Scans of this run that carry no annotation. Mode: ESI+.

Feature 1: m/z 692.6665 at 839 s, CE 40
59.0612, 999; 102.1280, 26

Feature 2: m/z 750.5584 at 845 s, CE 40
88.1126, 999

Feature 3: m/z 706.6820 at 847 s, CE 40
59.0612, 999

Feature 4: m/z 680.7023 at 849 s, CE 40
59.0612, 999; 88.1126, 210

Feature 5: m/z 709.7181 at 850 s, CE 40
88.1125, 999; 264.2678, 95; 604.6008, 32

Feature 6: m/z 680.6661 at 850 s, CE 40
59.0612, 999; 88.1125, 119

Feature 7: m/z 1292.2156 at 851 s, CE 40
424.0885, 165; 430.7784, 166; 526.5786, 170; 644.5942, 411; 670.6083, 999; 803.1472, 175; 1140.3074, 174

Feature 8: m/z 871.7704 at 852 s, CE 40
71.0736, 40; 86.0969, 299; 87.1003, 31; 98.9845, 41; 124.9998, 227; 184.0730, 999; 185.0765, 108; 264.2679, 130; 632.6335, 31

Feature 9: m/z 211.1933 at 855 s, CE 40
88.1126, 999; 109.1015, 23; 123.0806, 26; 151.1119, 37

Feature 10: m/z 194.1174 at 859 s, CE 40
58.0659, 220; 107.0493, 169; 122.0968, 51; 133.0644, 95; 134.0963, 104; 135.0439, 759; 148.1120, 185; 149.0601, 52; 152.0703, 98; 176.1067, 165; 194.1169, 999

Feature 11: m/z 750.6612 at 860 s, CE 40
60.0816, 115; 88.1126, 999

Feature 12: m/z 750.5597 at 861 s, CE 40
60.0816, 58; 88.1126, 999

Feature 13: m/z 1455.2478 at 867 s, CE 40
420.0188, 115; 465.2684, 98; 585.1754, 122; 637.3206, 118; 650.1287, 123; 658.6143, 999; 659.6161, 578; 795.9457, 144; 819.6146, 343; 820.6271, 508

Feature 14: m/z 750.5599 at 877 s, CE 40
88.1125, 999

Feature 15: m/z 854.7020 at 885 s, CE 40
60.0816, 999

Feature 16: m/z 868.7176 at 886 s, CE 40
74.0971, 999; 88.1126, 21; 184.0729, 24

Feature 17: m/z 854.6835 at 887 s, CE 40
60.0816, 999

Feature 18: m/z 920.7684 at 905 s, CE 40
67.0549, 419; 79.0548, 429; 80.0179, 252; 81.0702, 541; 84.0813, 549; 88.1128, 999; 95.0861, 475; 102.1284, 350; 121.1014, 341; 153.1417, 309; 164.7937, 353; 184.0735, 589; 315.0453, 317

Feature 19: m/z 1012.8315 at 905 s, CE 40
88.1126, 999

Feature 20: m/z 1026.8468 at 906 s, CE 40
85.1018, 204; 88.1125, 28; 102.1281, 999

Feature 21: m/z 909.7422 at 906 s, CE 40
67.0548, 740; 79.0551, 275; 81.0705, 462; 88.1126, 999; 95.0852, 313; 97.9104, 293; 107.9621, 294; 151.0824, 294; 356.3499, 327; 479.7723, 317

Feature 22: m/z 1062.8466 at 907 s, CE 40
88.1125, 999

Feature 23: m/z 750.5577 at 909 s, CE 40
88.1126, 999

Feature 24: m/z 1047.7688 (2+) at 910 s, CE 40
145.0492, 278; 166.1582, 62; 202.1070, 559; 228.1214, 64; 283.2623, 852; 284.1843, 142; 284.2659, 143; 285.1804, 149; 324.2159, 86; 340.3199, 999; 341.3239, 234; 623.5015, 112; 737.0208, 72; 737.5221, 87; 1047.7722, 843; 1390.9703, 79; 1673.1342, 63; 1674.1383, 102

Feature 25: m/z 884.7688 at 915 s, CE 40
67.0549, 497; 69.9038, 262; 72.0440, 259; 81.0704, 618; 84.0812, 344; 88.1122, 371; 184.0731, 999; 227.1835, 416; 271.2063, 282; 283.7042, 335; 334.9274, 282; 460.2976, 365; 506.7628, 296; 693.4675, 290

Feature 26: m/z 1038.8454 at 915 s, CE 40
88.1125, 999

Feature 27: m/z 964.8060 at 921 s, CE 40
71.0862, 22; 88.1125, 999

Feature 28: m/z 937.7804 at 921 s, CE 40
74.0969, 999; 88.1127, 853; 133.8409, 531; 260.0578, 563; 303.2320, 564; 558.3505, 629

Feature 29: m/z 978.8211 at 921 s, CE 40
85.1017, 226; 102.1280, 999

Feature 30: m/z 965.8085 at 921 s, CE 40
88.1125, 999; 89.1158, 87; 102.1282, 34

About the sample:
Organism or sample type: Mus musculus
Acquired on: Thermo Q Exactive Plus Orbitrap
Study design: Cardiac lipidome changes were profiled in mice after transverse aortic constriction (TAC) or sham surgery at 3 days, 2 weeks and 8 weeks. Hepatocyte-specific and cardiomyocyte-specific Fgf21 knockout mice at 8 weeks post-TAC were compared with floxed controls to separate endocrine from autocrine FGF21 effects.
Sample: treatment: transverse aortic constriction; material: heart; method: positive ion mode, reversed phase C18; time: 2 weeks post-surgery; genotype: Fgf21 floxed control (wild type)
Data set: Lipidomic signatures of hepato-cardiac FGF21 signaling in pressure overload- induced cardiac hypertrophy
